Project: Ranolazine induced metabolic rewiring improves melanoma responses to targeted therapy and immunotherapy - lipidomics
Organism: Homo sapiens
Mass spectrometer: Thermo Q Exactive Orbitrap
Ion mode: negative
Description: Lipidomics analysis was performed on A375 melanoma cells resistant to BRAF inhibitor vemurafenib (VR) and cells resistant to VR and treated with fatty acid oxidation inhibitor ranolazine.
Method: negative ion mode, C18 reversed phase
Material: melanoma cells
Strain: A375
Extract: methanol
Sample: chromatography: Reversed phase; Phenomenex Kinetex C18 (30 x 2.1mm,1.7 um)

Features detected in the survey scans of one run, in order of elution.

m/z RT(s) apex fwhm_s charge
184.9850 29 4.3e4 14 -
182.9496 29 3.2e4 4 -
212.9271 29 3.2e4 8 -
365.0317 29 1.6e4 7 -
457.9388 29 1.5e4 3 -
181.0710 29 1.2e4 2 -
135.8936 29 7.2e4 2 -
606.0747 29 6.4e4 9 -
163.8393 29 2.6e4 3 -
165.8364 29 2.5e4 4 -
187.8841 29 2.1e4 6 -
293.9326 29 2.1e4 7 -
177.8592 29 2.0e4 2 -
174.8601 29 1.9e4 2 -
140.9688 29 1.7e4 5 -
211.0010 29 1.4e4 4 -
438.9681 29 1.3e4 3 -
472.7419 29 1.3e4 2 -
400.9778 29 1.3e4 5 -
276.0210 29 1.2e4 5 -
259.0225 30 3.6e4 9 -
180.8588 30 3.3e4 2 -
628.0567 30 3.1e4 7 -
132.8991 30 2.8e4 2 -
128.0341 30 2.2e4 32 -
204.0040 30 2.1e4 6 -
178.8582 30 2.1e4 2 -
408.7450 30 2.0e4 3 -
180.0659 30 1.8e4 6 -
194.9551 30 1.7e4 7 -
468.7006 30 1.5e4 2 -
141.1907 30 1.5e4 2 -
354.9581 30 1.4e4 4 -
214.0483 30 1.3e4 5 -
242.0801 30 3.2e4 7 -
186.8862 30 1.8e4 5 -
299.0064 31 5.1e4 15 -
140.9981 31 1.9e4 6 -
158.9881 31 1.0e4 5 -
161.8931 31 2.0e4 32 -
